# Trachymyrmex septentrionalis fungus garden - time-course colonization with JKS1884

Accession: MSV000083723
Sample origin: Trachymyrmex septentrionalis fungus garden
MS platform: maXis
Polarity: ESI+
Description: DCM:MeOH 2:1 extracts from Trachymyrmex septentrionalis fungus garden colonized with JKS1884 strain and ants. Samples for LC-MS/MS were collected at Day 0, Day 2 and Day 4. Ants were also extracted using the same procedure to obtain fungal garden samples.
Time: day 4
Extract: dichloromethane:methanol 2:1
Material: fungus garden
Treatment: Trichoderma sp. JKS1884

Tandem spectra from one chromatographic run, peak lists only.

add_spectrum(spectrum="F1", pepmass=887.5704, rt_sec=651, mass=[887.5716, 646.5247, 593.2812, 592.2678, 576.2703, 575.2659, 461.3594, 451.2961, 377.2625, 229.1079], height=[999, 37, 29, 26, 43, 58, 32, 29, 26, 29])

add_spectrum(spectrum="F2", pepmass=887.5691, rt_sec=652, mass=[887.5710, 828.5557, 827.5282, 594.2771, 593.2860, 575.2668, 533.2297, 515.2442, 461.3669, 253.0691], height=[999, 48, 30, 20, 19, 59, 19, 33, 20, 21])

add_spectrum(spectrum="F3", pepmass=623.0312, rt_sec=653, mass=[623.0290, 620.7059, 558.0190, 540.0066, 477.9916, 475.9935, 455.9990, 415.9681, 393.9757, 331.9528], height=[869, 685, 402, 999, 394, 288, 354, 192, 241, 193])

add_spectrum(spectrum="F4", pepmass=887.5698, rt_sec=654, mass=[887.5715, 829.5474, 828.5581, 827.5449, 715.5848, 593.2768, 576.2673, 575.2592, 515.2473, 240.0620], height=[999, 26, 42, 45, 21, 19, 34, 58, 31, 49])

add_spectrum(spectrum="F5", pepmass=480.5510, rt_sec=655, mass=[480.5474, 356.4044, 352.3919, 328.3538, 282.3163, 268.2999, 256.2972, 228.2736, 155.0078, 123.1191], height=[999, 18, 21, 16, 45, 17, 52, 27, 16, 15])

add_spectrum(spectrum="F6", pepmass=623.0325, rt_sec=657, mass=[623.0297, 621.4222, 620.7062, 558.0197, 540.0036, 477.9868, 455.9850, 415.9772, 393.9661, 331.9567], height=[805, 218, 999, 552, 779, 473, 382, 319, 359, 323])

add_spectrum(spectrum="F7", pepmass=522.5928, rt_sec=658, mass=[522.5933, 520.5803, 506.5830, 353.3622, 296.3265, 269.3016, 268.2965, 256.2968, 255.0418, 183.1760], height=[999, 94, 69, 53, 244, 68, 209, 59, 53, 54])

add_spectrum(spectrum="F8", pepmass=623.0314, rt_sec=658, mass=[623.0289, 620.7026, 558.0170, 541.0029, 539.9985, 477.9861, 475.9996, 413.9782, 393.9640, 331.9514], height=[875, 999, 490, 223, 663, 453, 188, 304, 425, 198])

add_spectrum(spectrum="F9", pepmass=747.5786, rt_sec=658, mass=[747.5771, 745.5543, 636.4459, 635.4454, 633.4338, 524.3242, 523.3241, 521.2996, 241.0750, 211.0582], height=[999, 389, 72, 220, 100, 109, 42, 96, 55, 40])

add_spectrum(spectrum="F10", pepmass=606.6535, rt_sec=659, mass=[606.6514, 604.4368, 603.4303, 353.3596, 353.1775, 352.3868, 340.3940, 323.3285, 296.3348, 284.2991], height=[999, 56, 73, 52, 56, 105, 93, 72, 68, 176])

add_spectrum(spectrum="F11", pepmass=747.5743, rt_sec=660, mass=[747.5758, 745.5572, 679.4545, 636.4777, 635.4547, 634.4211, 633.4321, 617.4539, 523.3280, 237.9353], height=[999, 175, 46, 40, 182, 57, 148, 39, 79, 40])

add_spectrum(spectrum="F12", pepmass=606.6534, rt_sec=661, mass=[606.6535, 604.6359, 604.4535, 603.4349, 479.3190, 371.3722, 352.3973, 328.3547, 298.3077, 208.9894], height=[999, 108, 66, 65, 66, 86, 139, 179, 72, 72])

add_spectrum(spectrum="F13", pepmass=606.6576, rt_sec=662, mass=[606.6552, 604.4399, 352.3938, 338.3799, 329.3542, 328.3701, 326.3756, 323.3402, 296.3282, 276.2654], height=[999, 52, 103, 54, 61, 56, 48, 55, 89, 52])

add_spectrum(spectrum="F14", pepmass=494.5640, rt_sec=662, mass=[494.5620, 492.5517, 300.3274, 284.3320, 282.3248, 240.2619, 239.2352, 170.1693, 139.0412, 116.0763], height=[999, 133, 224, 134, 118, 57, 58, 68, 61, 59])

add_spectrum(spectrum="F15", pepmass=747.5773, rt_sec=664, mass=[747.5772, 745.5667, 636.4454, 635.4457, 634.4320, 633.4305, 617.4221, 521.3045, 459.3126, 235.1551], height=[999, 259, 169, 199, 57, 145, 44, 80, 43, 39])

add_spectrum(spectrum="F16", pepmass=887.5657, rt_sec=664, mass=[887.5571, 593.2691, 576.2684, 575.2656, 547.2798, 543.2277, 516.2452, 515.2383, 487.2584, 473.2281], height=[113, 79, 339, 999, 98, 86, 113, 356, 83, 148])

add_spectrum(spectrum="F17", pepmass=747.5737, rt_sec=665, mass=[747.5729, 745.5585, 637.3946, 636.4649, 635.4533, 633.4282, 589.4630, 523.3040, 521.3129, 237.1434], height=[999, 304, 44, 80, 231, 115, 48, 70, 84, 43])

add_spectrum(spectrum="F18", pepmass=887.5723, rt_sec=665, mass=[887.5727, 885.5551, 797.6350, 576.2646, 575.2680, 547.2728, 516.2372, 515.2444, 473.2453, 335.2242], height=[182, 426, 109, 456, 999, 75, 100, 334, 79, 76])

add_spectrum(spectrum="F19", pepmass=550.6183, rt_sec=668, mass=[548.6352, 534.5964, 300.3206, 298.3456, 298.3057, 297.3307, 296.3329, 284.3310, 282.3189, 267.2669], height=[65, 62, 75, 148, 134, 136, 999, 126, 99, 259])

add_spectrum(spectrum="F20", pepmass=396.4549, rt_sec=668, mass=[396.4538, 394.4544, 394.3381, 327.0027, 283.2563, 228.2639, 200.2412, 122.1049, 116.9672], height=[999, 52, 66, 63, 39, 61, 57, 59, 58])

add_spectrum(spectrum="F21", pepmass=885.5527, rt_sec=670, mass=[885.5583, 826.5278, 825.5336, 797.6264, 757.5920, 645.4440, 575.2612, 459.2141, 300.2377, 109.1032], height=[999, 42, 47, 42, 40, 28, 60, 30, 28, 30])

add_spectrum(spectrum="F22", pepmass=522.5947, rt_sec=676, mass=[522.5928, 520.5903, 506.5649, 300.3224, 296.3294, 282.3154, 270.3125, 269.3012, 268.3029, 267.2884], height=[999, 70, 97, 62, 105, 56, 71, 52, 262, 41])

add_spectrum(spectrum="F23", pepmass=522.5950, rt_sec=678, mass=[522.5922, 519.4730, 506.5702, 323.3248, 296.3313, 272.2903, 270.3140, 269.3072, 268.3008, 239.2252], height=[999, 77, 139, 143, 318, 66, 66, 61, 291, 64])

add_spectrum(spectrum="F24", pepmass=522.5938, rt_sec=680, mass=[522.5936, 520.5800, 323.3206, 296.3291, 293.2102, 281.0638, 268.2994, 267.2737, 254.2889, 239.2406], height=[999, 210, 125, 294, 61, 66, 157, 72, 82, 172])

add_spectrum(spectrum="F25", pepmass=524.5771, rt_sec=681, mass=[524.5711, 522.5955, 522.5005, 506.5635, 354.3647, 323.3386, 296.3327, 284.3242, 272.2913, 268.3008], height=[939, 999, 111, 194, 163, 114, 564, 115, 109, 326])

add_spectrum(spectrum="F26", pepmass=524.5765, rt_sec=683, mass=[524.5737, 522.5980, 522.5544, 506.5640, 352.3926, 323.3287, 298.3462, 296.3313, 270.3183, 268.3017], height=[633, 999, 233, 70, 74, 95, 67, 355, 88, 318])

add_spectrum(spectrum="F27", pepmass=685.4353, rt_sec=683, mass=[685.4312, 683.4210, 681.6385, 337.1907, 283.2938, 270.2411, 221.1017, 219.0923, 219.0487, 119.0105], height=[999, 52, 53, 62, 55, 56, 61, 53, 65, 57])

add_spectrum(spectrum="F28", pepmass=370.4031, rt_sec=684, mass=[368.4232, 326.3772, 301.3291, 300.3251, 284.3246, 283.3152, 282.3156, 254.2884, 252.1337, 251.1818], height=[210, 37, 105, 460, 70, 179, 999, 68, 35, 49])

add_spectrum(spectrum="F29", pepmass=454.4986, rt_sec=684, mass=[452.5180, 400.4113, 338.3824, 301.3322, 300.3219, 284.3282, 283.3219, 282.3080, 256.3120, 223.0971], height=[999, 47, 49, 40, 175, 111, 41, 70, 48, 50])

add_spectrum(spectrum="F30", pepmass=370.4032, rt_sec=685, mass=[370.4043, 368.4275, 301.3311, 300.3248, 284.3321, 283.3194, 282.3168, 240.2769, 198.2239, 142.1623], height=[245, 268, 178, 720, 116, 238, 999, 76, 72, 56])

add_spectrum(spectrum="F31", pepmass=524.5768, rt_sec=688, mass=[524.5735, 522.5963, 522.4203, 370.3660, 300.3229, 297.3355, 296.3288, 271.3197, 269.2986, 268.3011], height=[576, 999, 62, 90, 99, 148, 412, 65, 63, 373])

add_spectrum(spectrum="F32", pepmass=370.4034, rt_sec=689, mass=[370.4020, 368.4265, 338.3804, 301.3286, 300.3241, 284.3297, 283.3197, 282.3147, 268.2995, 184.2143], height=[92, 127, 59, 61, 436, 117, 204, 999, 54, 40])

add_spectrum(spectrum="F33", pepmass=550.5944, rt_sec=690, mass=[547.3713, 535.5873, 534.5967, 300.3271, 298.3529, 297.3388, 296.3343, 284.3279, 268.2772, 267.2717], height=[141, 142, 410, 299, 138, 243, 999, 349, 149, 606])

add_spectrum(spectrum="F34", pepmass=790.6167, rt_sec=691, mass=[724.6327, 723.6283, 722.6266, 722.5154, 421.2717, 420.2688, 184.0750, 176.0329, 126.0997, 125.0865], height=[161, 524, 999, 30, 63, 353, 138, 30, 29, 38])

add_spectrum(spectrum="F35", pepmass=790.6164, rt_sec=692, mass=[724.6307, 723.6330, 722.6279, 722.5305, 421.2709, 420.2691, 184.0771, 146.0196, 120.9962, 109.1085], height=[127, 407, 999, 42, 52, 196, 126, 28, 23, 23])

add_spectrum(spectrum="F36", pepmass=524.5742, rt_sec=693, mass=[524.5730, 522.5983, 522.5629, 506.5545, 354.3910, 354.3697, 296.3276, 270.3111, 269.3037, 268.2973], height=[932, 999, 770, 107, 117, 134, 494, 92, 97, 329])

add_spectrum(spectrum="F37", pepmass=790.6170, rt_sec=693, mass=[724.6305, 723.6348, 723.5540, 722.6301, 422.2701, 420.2654, 372.2578, 340.2768, 184.0743, 98.0669], height=[126, 417, 33, 999, 35, 227, 41, 53, 86, 30])

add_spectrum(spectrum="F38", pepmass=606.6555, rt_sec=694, mass=[606.6536, 604.6324, 590.6537, 587.3444, 356.3906, 341.3853, 328.3601, 296.3358, 284.2982, 282.2742], height=[999, 53, 57, 57, 57, 67, 76, 55, 58, 63])

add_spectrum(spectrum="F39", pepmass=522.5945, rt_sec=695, mass=[522.5932, 520.5812, 506.5667, 299.0588, 297.3279, 296.3280, 271.3246, 268.3008, 267.2694, 239.2394], height=[999, 97, 131, 52, 60, 217, 53, 275, 96, 76])

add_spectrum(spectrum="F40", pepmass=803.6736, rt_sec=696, mass=[803.6766, 801.6243, 736.6397, 735.6721, 735.6044, 734.6599, 607.4133, 269.0717, 225.0757, 143.0094], height=[999, 23, 21, 60, 18, 86, 22, 18, 17, 24])

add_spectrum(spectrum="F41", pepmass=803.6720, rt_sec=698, mass=[803.6716, 800.6295, 736.6667, 735.6746, 735.6472, 734.6567, 461.2411, 196.1031, 191.9858, 122.0394], height=[999, 31, 26, 64, 66, 80, 28, 28, 29, 35])

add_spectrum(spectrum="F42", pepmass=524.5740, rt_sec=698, mass=[524.5726, 522.5935, 357.3884, 297.3405, 296.3357, 270.3078, 269.3042, 268.2992, 256.3065, 109.1069], height=[999, 819, 72, 76, 265, 194, 88, 279, 130, 110])

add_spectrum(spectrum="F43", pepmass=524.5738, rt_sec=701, mass=[524.5745, 522.5925, 521.5885, 506.5590, 355.3793, 354.3755, 300.3231, 296.3363, 272.2869, 268.2982], height=[665, 999, 58, 138, 70, 82, 66, 262, 71, 242])

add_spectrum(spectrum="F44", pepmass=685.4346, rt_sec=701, mass=[685.4384, 629.5119, 525.2841, 433.2983, 393.3115, 353.1432, 181.0494, 172.0374, 111.1204, 95.0909], height=[999, 55, 55, 186, 66, 59, 54, 60, 64, 55])

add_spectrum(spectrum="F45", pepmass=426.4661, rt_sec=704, mass=[424.4841, 409.4603, 357.3906, 356.3889, 356.3468, 339.3787, 338.3787, 301.3276, 300.3264, 254.2829], height=[438, 121, 152, 306, 60, 284, 698, 140, 999, 63])

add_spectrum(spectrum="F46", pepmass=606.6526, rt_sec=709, mass=[606.6533, 604.6445, 603.4580, 463.3567, 328.3621, 308.3027, 297.3358, 284.3383, 167.0998, 113.1060], height=[999, 72, 79, 72, 74, 74, 71, 74, 71, 71])

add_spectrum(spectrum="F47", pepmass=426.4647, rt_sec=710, mass=[426.4674, 424.4909, 357.3909, 356.3865, 339.3832, 338.3794, 301.3282, 300.3260, 282.3167, 212.2355], height=[260, 370, 176, 384, 221, 999, 240, 679, 94, 106])

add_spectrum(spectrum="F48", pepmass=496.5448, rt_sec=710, mass=[494.5631, 494.5221, 356.4047, 302.3365, 301.3289, 300.3230, 283.3175, 282.3189, 277.1339, 195.1060], height=[454, 216, 47, 79, 261, 999, 108, 181, 47, 49])

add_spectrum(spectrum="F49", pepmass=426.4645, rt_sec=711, mass=[426.4655, 424.4825, 408.4414, 357.3921, 356.3831, 352.3924, 339.3813, 338.3754, 301.3288, 300.3256], height=[357, 471, 76, 139, 674, 73, 256, 999, 225, 533])

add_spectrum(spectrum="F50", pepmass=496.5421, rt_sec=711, mass=[496.5430, 494.5646, 493.2355, 328.3654, 302.3311, 301.3264, 300.3247, 284.3285, 282.3141, 240.2691], height=[77, 457, 32, 32, 40, 206, 999, 82, 77, 32])

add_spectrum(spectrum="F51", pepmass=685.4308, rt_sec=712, mass=[685.4349, 683.6320, 618.0818, 318.3004, 286.1010, 280.2620, 279.1281, 235.1296, 227.0828, 133.9790], height=[999, 73, 59, 78, 61, 107, 65, 58, 62, 58])

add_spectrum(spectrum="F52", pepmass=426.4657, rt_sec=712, mass=[426.4713, 424.4842, 357.3905, 356.3862, 339.3769, 338.3755, 301.3283, 300.3264, 282.3164, 272.2889], height=[227, 302, 174, 563, 263, 999, 267, 532, 143, 147])

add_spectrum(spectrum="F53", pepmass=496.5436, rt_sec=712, mass=[496.5453, 494.5601, 493.5460, 357.3877, 352.3492, 301.3280, 300.3247, 284.3337, 282.3147, 240.2623], height=[66, 309, 38, 28, 31, 162, 999, 29, 103, 40])

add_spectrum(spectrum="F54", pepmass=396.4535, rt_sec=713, mass=[396.4557, 331.1617, 329.1558, 284.3316, 253.1843, 172.0556, 144.1778, 133.9760, 124.0912, 115.9714], height=[999, 77, 88, 73, 54, 58, 117, 53, 55, 58])

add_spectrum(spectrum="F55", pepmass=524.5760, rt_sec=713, mass=[524.5695, 522.5940, 506.5687, 352.3992, 297.3343, 296.3325, 284.3300, 270.3075, 269.3052, 268.2982], height=[721, 999, 103, 93, 74, 316, 75, 84, 73, 454])

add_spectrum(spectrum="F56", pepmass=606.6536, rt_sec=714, mass=[606.6544, 603.4520, 382.4065, 356.3923, 355.3738, 352.3913, 352.3477, 328.3536, 296.3360, 284.3290], height=[999, 49, 39, 45, 70, 50, 51, 40, 206, 66])

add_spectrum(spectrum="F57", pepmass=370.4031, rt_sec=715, mass=[368.4245, 338.3751, 326.3817, 300.3250, 285.3374, 284.3212, 283.3217, 282.3163, 226.2528, 128.1481], height=[506, 73, 68, 731, 73, 81, 326, 999, 130, 73])

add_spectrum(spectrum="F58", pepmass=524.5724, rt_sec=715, mass=[524.5761, 522.5951, 522.5601, 506.5567, 310.3543, 297.3286, 296.3325, 270.3205, 268.3065, 267.2728], height=[803, 999, 551, 106, 109, 131, 533, 98, 211, 114])

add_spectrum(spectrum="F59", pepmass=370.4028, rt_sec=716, mass=[368.4202, 338.3742, 326.3690, 301.3256, 300.3275, 284.3314, 283.3205, 282.3147, 227.2665, 212.2379], height=[386, 94, 71, 96, 473, 86, 261, 999, 57, 64])

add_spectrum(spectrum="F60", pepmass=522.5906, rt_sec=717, mass=[522.5964, 520.5747, 520.5171, 296.3275, 270.2758, 269.3019, 268.3005, 254.2927, 173.1166, 150.9841], height=[999, 81, 61, 208, 68, 51, 233, 46, 44, 44])

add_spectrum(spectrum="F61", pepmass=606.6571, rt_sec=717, mass=[606.6506, 356.3890, 352.4005, 336.3192, 328.3645, 324.3625, 310.3498, 296.3292, 231.1076, 142.1277], height=[999, 53, 80, 46, 117, 47, 47, 206, 49, 48])

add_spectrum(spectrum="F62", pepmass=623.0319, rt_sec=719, mass=[623.0305, 620.7038, 620.6372, 558.0120, 541.0079, 540.0084, 477.9878, 413.9829, 393.9653, 300.3239], height=[999, 687, 153, 259, 172, 758, 209, 175, 266, 179])

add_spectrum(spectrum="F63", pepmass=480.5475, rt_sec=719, mass=[480.5492, 357.3945, 356.3874, 328.3543, 312.3607, 310.3450, 300.3306, 284.3362, 256.2966, 228.2712], height=[999, 23, 130, 81, 26, 25, 17, 43, 30, 39])

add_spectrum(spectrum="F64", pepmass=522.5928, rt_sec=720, mass=[522.5930, 520.5775, 506.5588, 297.3378, 296.3301, 296.2965, 270.3181, 269.3002, 268.2982, 256.3022], height=[999, 124, 83, 51, 156, 50, 78, 61, 228, 86])

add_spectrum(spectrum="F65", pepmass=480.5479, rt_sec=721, mass=[480.5473, 357.3870, 356.3855, 352.3922, 338.3874, 328.3585, 310.3428, 284.3330, 228.2664, 149.0081], height=[999, 19, 61, 18, 19, 133, 25, 30, 48, 19])

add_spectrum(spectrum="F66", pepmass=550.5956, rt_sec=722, mass=[550.5952, 548.5999, 534.5941, 298.3489, 298.3092, 297.3330, 296.3290, 296.2882, 270.3183, 267.2680], height=[999, 26, 40, 42, 54, 47, 221, 26, 24, 57])

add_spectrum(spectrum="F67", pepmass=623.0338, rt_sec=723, mass=[623.0333, 621.4198, 620.7039, 558.0197, 540.0049, 477.9936, 475.9931, 455.9823, 413.9720, 393.9703], height=[999, 327, 894, 387, 839, 328, 223, 360, 166, 322])

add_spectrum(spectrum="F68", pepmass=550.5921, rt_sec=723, mass=[550.5944, 535.5959, 534.5887, 314.3066, 300.3268, 298.3360, 297.3430, 296.3289, 268.2683, 267.2647], height=[999, 38, 33, 29, 45, 46, 28, 250, 29, 64])

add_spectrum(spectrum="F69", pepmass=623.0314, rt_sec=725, mass=[623.0298, 620.7039, 558.0176, 540.0031, 477.9926, 415.9723, 413.9731, 351.9580, 331.9523, 300.3226], height=[999, 777, 319, 891, 368, 280, 225, 181, 213, 209])

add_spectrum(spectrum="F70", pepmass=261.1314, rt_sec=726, mass=[261.1305, 259.0974, 218.1261, 183.0949, 175.0896, 160.1246, 143.0938, 136.1161, 133.9826, 122.0889], height=[999, 37, 34, 46, 41, 57, 33, 54, 35, 50])

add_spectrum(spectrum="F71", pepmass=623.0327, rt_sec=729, mass=[623.0333, 558.0153, 540.0068, 477.9882, 475.9961, 455.9858, 415.9715, 393.9712, 351.9570, 331.9551], height=[999, 242, 990, 301, 180, 161, 150, 240, 119, 108])

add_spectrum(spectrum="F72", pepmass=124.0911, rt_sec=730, mass=[124.0910, 122.1016, 108.0583, 107.0651, 106.0743], height=[999, 181, 58, 99, 39])

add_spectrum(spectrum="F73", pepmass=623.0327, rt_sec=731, mass=[623.0331, 558.0161, 541.0066, 540.0069, 477.9892, 475.9934, 455.9905, 415.9718, 413.9761, 393.9707], height=[956, 410, 127, 999, 397, 255, 234, 175, 142, 224])

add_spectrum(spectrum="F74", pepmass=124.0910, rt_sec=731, mass=[124.0911, 122.1026, 107.0626, 106.0710, 105.0573], height=[999, 132, 118, 61, 70])

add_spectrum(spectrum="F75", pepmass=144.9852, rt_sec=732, mass=[143.0627, 131.9678, 123.9679, 122.9703, 121.9708, 105.9613, 103.0571], height=[38, 40, 339, 58, 999, 115, 38])

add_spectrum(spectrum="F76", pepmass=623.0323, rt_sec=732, mass=[623.0330, 558.0173, 540.0043, 477.9887, 475.9920, 455.9865, 415.9731, 413.9716, 393.9695, 331.9525], height=[999, 367, 998, 428, 261, 255, 171, 175, 199, 202])

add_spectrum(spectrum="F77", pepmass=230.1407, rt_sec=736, mass=[230.1412, 213.1093, 190.1134, 190.0983, 189.1163, 172.0876, 149.0872, 148.0901, 124.0913, 107.0649], height=[999, 35, 70, 53, 247, 139, 273, 586, 286, 200])

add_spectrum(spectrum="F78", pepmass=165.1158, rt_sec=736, mass=[163.0998, 149.0901, 148.0884, 139.1234, 126.0817, 125.0789, 124.0910, 123.0776, 121.0832, 107.0648], height=[164, 87, 330, 72, 71, 80, 999, 198, 93, 437])

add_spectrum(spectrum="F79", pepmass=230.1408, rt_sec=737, mass=[230.1407, 213.1136, 190.1138, 189.1155, 172.0876, 149.0856, 148.0892, 125.0906, 124.0909, 107.0658], height=[999, 25, 25, 157, 74, 211, 436, 41, 359, 229])

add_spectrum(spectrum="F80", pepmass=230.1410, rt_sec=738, mass=[230.1406, 190.1142, 189.1154, 172.0887, 149.0852, 148.0898, 125.0909, 124.0910, 108.0706, 107.0647], height=[999, 39, 171, 51, 211, 260, 36, 508, 25, 188])

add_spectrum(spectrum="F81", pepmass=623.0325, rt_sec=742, mass=[623.0322, 558.0161, 540.0068, 477.9885, 475.9936, 455.9886, 415.9723, 413.9773, 393.9701, 331.9514], height=[999, 353, 980, 400, 252, 188, 162, 150, 243, 143])

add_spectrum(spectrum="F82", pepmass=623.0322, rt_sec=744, mass=[623.0322, 558.0170, 541.0090, 540.0054, 477.9893, 475.9926, 455.9849, 413.9763, 393.9708, 331.9521], height=[851, 320, 118, 999, 352, 224, 198, 157, 228, 123])

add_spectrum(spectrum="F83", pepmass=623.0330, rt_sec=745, mass=[623.0323, 558.0175, 540.0061, 477.9884, 475.9936, 455.9865, 415.9726, 413.9759, 393.9691, 331.9536], height=[954, 351, 999, 396, 232, 201, 141, 171, 227, 112])

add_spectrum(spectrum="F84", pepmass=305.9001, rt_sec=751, mass=[282.8823, 254.8931, 246.8640, 235.9047, 226.8937, 224.8956, 215.9031, 208.8825, 190.8758, 172.8627], height=[275, 174, 98, 102, 999, 145, 179, 116, 107, 132])

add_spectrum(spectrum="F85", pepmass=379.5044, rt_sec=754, mass=[373.9649, 331.9504, 313.9470, 311.9464, 267.9359, 265.9466, 151.9808, 133.9748, 131.9815, 115.9635], height=[269, 191, 187, 234, 179, 168, 516, 999, 284, 271])

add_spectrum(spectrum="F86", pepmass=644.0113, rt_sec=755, mass=[644.0135, 602.0170, 541.9968, 332.2114, 288.9538, 282.8864, 270.0007, 250.9501, 230.8972, 228.9388], height=[999, 348, 54, 54, 51, 111, 61, 78, 99, 55])

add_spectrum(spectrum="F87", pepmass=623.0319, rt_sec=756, mass=[623.0318, 558.0159, 541.0085, 540.0057, 477.9885, 475.9928, 455.9866, 415.9715, 413.9767, 393.9703], height=[966, 332, 122, 999, 405, 241, 218, 145, 155, 214])

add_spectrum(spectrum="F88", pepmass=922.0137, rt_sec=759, mass=[922.0090, 634.7183, 622.0319, 602.0283, 378.9536, 335.8230, 289.9145, 280.8828, 273.0281, 266.9080], height=[999, 23, 122, 32, 22, 27, 20, 21, 24, 33])

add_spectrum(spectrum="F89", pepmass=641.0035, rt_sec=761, mass=[641.0096, 622.0381, 603.0220, 602.0245, 597.3331, 582.0079, 543.7396, 515.7569, 471.2054, 210.9170], height=[250, 111, 134, 999, 124, 109, 102, 106, 123, 133])

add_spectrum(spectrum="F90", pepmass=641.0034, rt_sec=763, mass=[622.0375, 621.9762, 604.0305, 603.0255, 602.0217, 582.0104, 562.0243, 539.9905, 378.0909, 248.9053], height=[127, 80, 94, 252, 999, 106, 84, 77, 82, 67])

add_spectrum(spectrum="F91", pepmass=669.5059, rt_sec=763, mass=[624.0493, 623.0402, 622.0297, 621.9729, 602.0243, 582.0090, 540.0059, 520.0026, 490.2867, 477.9891], height=[37, 138, 999, 57, 162, 40, 109, 42, 36, 42])

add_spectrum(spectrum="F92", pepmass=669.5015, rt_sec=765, mass=[640.9934, 623.0264, 622.0297, 621.9633, 621.8883, 602.0197, 562.0035, 540.0004, 441.2512, 285.2120], height=[53, 179, 999, 42, 48, 236, 41, 100, 39, 38])

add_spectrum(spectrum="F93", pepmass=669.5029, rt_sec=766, mass=[648.9783, 641.0263, 623.0320, 622.0268, 602.0253, 540.0027, 520.0036, 507.1669, 477.9910, 194.9410], height=[25, 31, 233, 999, 291, 120, 27, 31, 32, 29])

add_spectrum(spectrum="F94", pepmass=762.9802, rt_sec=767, mass=[739.9730, 721.9614, 705.9957, 695.9789, 693.9677, 677.9636, 622.0327, 603.0268, 602.0255, 540.0054], height=[374, 366, 225, 999, 222, 628, 220, 289, 711, 289])

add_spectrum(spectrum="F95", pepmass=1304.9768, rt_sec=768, mass=[1304.9866, 1047.5360, 711.9308, 703.9609, 702.9565, 701.9565, 685.9504, 683.9482, 622.0208, 294.9527], height=[349, 80, 129, 698, 110, 999, 98, 154, 514, 80])

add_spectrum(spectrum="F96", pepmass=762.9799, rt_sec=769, mass=[739.9707, 722.9605, 721.9582, 696.9632, 695.9767, 678.9733, 677.9549, 622.0342, 602.0187, 540.0117], height=[528, 160, 411, 163, 750, 199, 999, 197, 507, 392])

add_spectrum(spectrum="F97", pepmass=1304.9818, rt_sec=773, mass=[1304.9648, 713.9567, 711.9504, 703.9661, 702.9521, 701.9641, 685.9434, 683.9457, 654.4071, 622.0255], height=[99, 94, 112, 186, 139, 999, 74, 99, 70, 288])

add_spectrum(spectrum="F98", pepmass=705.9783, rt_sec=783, mass=[705.9862, 678.9577, 645.0303, 644.0106, 622.0273, 603.0342, 602.0281, 582.0033, 564.8591, 518.0043], height=[350, 53, 90, 999, 301, 83, 367, 61, 53, 84])

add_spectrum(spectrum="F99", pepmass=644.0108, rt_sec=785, mass=[644.0095, 640.9867, 603.0239, 602.0217, 582.0238, 540.0074, 518.0080, 456.9970, 288.9251, 215.0268], height=[999, 108, 136, 381, 131, 69, 93, 108, 69, 74])

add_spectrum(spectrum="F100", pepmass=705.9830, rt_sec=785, mass=[705.9865, 645.0244, 644.0140, 623.0440, 622.0298, 602.0242, 601.9672, 584.0458, 582.0222, 335.0544], height=[218, 168, 999, 78, 146, 238, 68, 81, 111, 67])
